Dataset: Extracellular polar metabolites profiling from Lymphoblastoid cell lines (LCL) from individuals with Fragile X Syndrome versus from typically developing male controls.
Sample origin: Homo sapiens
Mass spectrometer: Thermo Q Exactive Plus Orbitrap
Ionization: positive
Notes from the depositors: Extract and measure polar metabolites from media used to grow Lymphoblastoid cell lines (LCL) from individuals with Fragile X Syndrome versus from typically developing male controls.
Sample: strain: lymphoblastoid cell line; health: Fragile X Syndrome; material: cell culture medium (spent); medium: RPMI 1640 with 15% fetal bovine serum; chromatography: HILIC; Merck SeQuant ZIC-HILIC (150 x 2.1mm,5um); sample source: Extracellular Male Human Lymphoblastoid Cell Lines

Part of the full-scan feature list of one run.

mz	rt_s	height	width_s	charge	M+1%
280.139	356	2.2e5	13	-	-
227.079	356	2.2e5	10	-	-
377.010	356	1.7e5	11	-	-
175.119	356	1.1e5	45	-	-
193.094	356	1.0e5	14	-	-
213.093	356	6.4e4	11	-	-
249.061	357	3.0e5	16	-	-
194.022	357	2.6e5	10	-	-
130.065	357	1.7e5	7	-	-
154.097	357	1.0e5	55	-	-
156.149	357	1.0e5	49	-	-
89.108	357	9.5e4	50	-	-
248.149	358	2.7e5	16	-	-
299.121	358	1.1e5	10	-	-
164.092	358	9.8e4	14	-	-
519.370	358	8.8e4	43	-	-
166.107	360	1.2e5	9	-	-
277.199	360	8.2e4	45	-	-
146.081	361	1.2e5	20	-	-
428.275	361	1.1e5	53	-	-
100.051	363	1.9e5	16	-	-
189.087	363	1.8e5	16	-	-
117.102	363	9.5e4	47	-	-
234.144	363	8.6e4	9	-	-
319.136	363	5.6e4	13	-	-
140.143	363	4.1e4	10	-	-
684.201	363	3.3e4	10	-	-
169.058	364	3.5e5	14	-	-
157.076	364	1.6e5	24	-	-
334.222	364	1.0e5	22	-	-
221.045	364	7.2e4	12	-	-
187.058	364	5.9e4	7	-	-
161.092	364	5.4e4	13	-	-
160.108	366	3.1e5	14	-	-
258.108	366	3.1e5	20	-	-
200.103	366	7.5e4	20	-	-
87.056	366	7.2e4	42	-	-
159.100	366	4.9e4	25	-	-
186.061	367	6.9e4	12	-	-
213.123	367	6.3e4	17	-	-
214.099	367	6.1e4	39	-	-
298.166	367	5.8e4	12	-	-
113.111	367	5.3e4	13	-	-
303.166	367	5.2e4	14	-	-
342.319	367	3.8e4	16	-	-
119.016	369	2.4e5	14	-	-
144.065	369	1.6e5	22	-	-
221.095	369	9.6e4	12	-	-
114.105	369	8.8e4	42	-	-
241.993	369	7.2e4	12	-	-
185.027	369	5.9e4	10	-	-
155.081	369	3.8e4	16	-	-
166.064	369	3.4e4	14	-	-
222.097	370	2.5e5	19	-	-
199.063	370	1.4e5	13	-	-
240.959	370	6.1e4	10	-	-
220.118	370	5.6e4	14	-	-
282.048	370	5.0e4	16	-	-
155.093	370	4.6e4	30	-	-
164.082	370	4.3e4	26	-	-
178.086	371	3.8e5	13	-	-
157.133	371	3.2e5	149	-	-
186.076	371	2.9e5	17	-	-
244.092	371	2.3e5	14	-	-
267.155	371	1.4e5	16	-	-
220.011	371	9.8e4	16	-	-
167.081	371	9.6e4	47	-	-
250.079	371	6.5e4	19	-	-
169.097	371	6.1e4	29	-	-
237.196	371	5.8e4	33	-	-
110.097	371	5.3e4	39	-	-
163.133	371	5.1e4	42	-	-
212.212	371	5.0e4	17	-	-
95.086	371	4.4e4	16	-	-
120.102	371	3.4e4	7	-	-
266.074	373	3.7e5	17	1	12
157.061	373	1.6e5	16	-	-
186.112	373	9.5e4	19	-	-
148.087	373	7.3e4	43	-	-
86.084	373	4.8e4	12	-	-
759.221	373	3.7e4	7	-	-
113.071	374	1.8e5	92	-	-
168.065	374	1.2e5	42	-	-
87.044	374	1.1e5	16	-	-
307.111	374	1.0e5	39	-	-
155.118	374	8.5e4	43	-	-
169.076	374	8.4e4	30	-	-
170.081	374	8.0e4	49	-	-
368.424	374	6.3e4	43	-	-
139.018	374	5.9e4	40	-	-
326.377	374	4.2e4	14	-	-
182.081	374	4.1e4	22	-	-
75.094	374	3.9e4	19	-	-
285.200	374	3.9e4	16	-	-
173.092	374	3.8e4	19	-	-
232.118	374	3.8e4	25	-	-
187.108	374	3.8e4	16	-	-
134.106	374	2.7e4	10	-	-
230.113	376	3.3e5	20	-	-
332.331	376	1.2e5	49	-	-
120.066	376	1.1e5	16	-	-
246.094	376	9.0e4	22	-	-
295.128	376	8.6e4	16	-	-
75.056	376	8.6e4	57	-	-
173.071	376	7.7e4	36	-	-
130.098	376	6.7e4	37	-	-
177.113	376	4.9e4	25	-	-
154.912	376	3.9e4	13	-	-
174.149	376	3.2e4	10	-	-
115.964	377	2.9e5	52	-	-
150.077	377	2.0e5	19	-	-
224.112	377	1.8e5	25	-	-
226.012	377	1.1e5	16	-	-
168.077	377	9.3e4	26	-	-
184.889	377	6.5e4	19	-	-
188.092	377	5.6e4	40	-	-
137.071	377	5.4e4	42	-	-
134.081	377	4.7e4	17	-	-
163.123	377	4.6e4	10	-	-
168.138	377	4.2e4	23	-	-
116.107	379	3.4e5	47	-	-
144.927	379	9.2e4	39	-	-
166.097	379	8.6e4	40	-	-
136.043	379	4.9e4	20	-	-
181.108	379	4.8e4	22	-	-
82.014	379	4.7e4	6	-	-
170.129	379	4.6e4	25	-	-
89.073	379	4.0e4	10	-	-
214.971	379	3.6e4	16	-	-
118.032	379	3.2e4	7	-	-
131.085	380	1.3e5	49	-	-
227.086	380	8.5e4	12	-	-
127.123	380	7.3e4	37	-	-
113.104	380	5.2e4	12	-	-
142.097	380	4.7e4	33	-	-
200.012	380	4.5e4	37	-	-
267.058	382	3.9e5	16	-	-
261.144	382	2.0e5	25	-	-
217.068	382	7.1e4	23	-	-
165.113	382	5.4e4	30	-	-
154.050	382	4.8e4	12	-	-
289.040	382	4.4e4	7	-	-
212.084	382	4.3e4	14	-	-
663.452	382	4.2e4	20	-	-
174.131	382	4.2e4	12	-	-
150.066	382	4.0e4	17	-	-
162.112	383	1.5e5	20	-	-
115.087	383	1.3e5	56	-	-
112.076	383	9.7e4	43	-	-
152.057	383	9.3e4	19	-	-
205.131	383	9.1e4	12	-	-
128.107	383	8.9e4	40	-	-
193.133	383	7.4e4	42	-	-
153.041	383	6.8e4	12	-	-
167.118	383	5.5e4	20	-	-
367.143	383	4.1e4	9	-	-
166.134	383	3.8e4	19	-	-
178.035	383	3.6e4	12	-	-
203.081	383	3.6e4	17	-	-
218.211	383	3.2e4	7	-	-
99.092	384	2.7e5	52	-	-
140.118	384	2.4e5	20	-	-
140.082	384	2.1e5	96	-	-
118.082	384	1.8e5	17	-	-
136.087	384	1.6e5	79	-	-
138.066	384	9.8e4	42	-	-
197.004	384	9.8e4	12	-	-
151.087	384	8.1e4	29	-	-
167.093	384	7.4e4	39	-	-
179.093	384	6.8e4	40	-	-
153.139	384	6.4e4	39	-	-
165.139	384	6.0e4	42	-	-
134.071	384	5.8e4	43	-	-
145.076	384	5.7e4	29	-	-
218.986	384	5.3e4	12	-	-
102.066	384	5.3e4	39	-	-
156.113	384	4.7e4	12	-	-
193.108	384	4.7e4	30	-	-
117.066	384	4.5e4	22	-	-
326.378	384	4.1e4	19	-	-
183.113	384	3.9e4	9	-	-
228.123	384	3.3e4	14	-	-
284.196	386	2.1e5	59	-	-
172.206	386	1.7e5	92	-	-
126.055	386	1.1e5	42	-	-
134.118	386	9.8e4	50	-	-
109.101	386	4.7e4	32	-	-
197.128	386	4.1e4	19	-	-
192.061	386	4.0e4	9	-	-
127.050	387	3.2e5	16	-	-
417.376	387	8.2e4	50	-	-
150.128	387	6.4e4	42	-	-
163.042	387	5.7e4	9	-	-
525.473	387	5.4e4	35	-	-
200.128	387	5.1e4	25	-	-
304.299	387	5.1e4	35	-	-
203.052	387	4.8e4	19	-	-
154.086	387	4.7e4	36	-	-
174.039	387	4.5e4	9	-	-
95.086	387	3.8e4	14	-	-
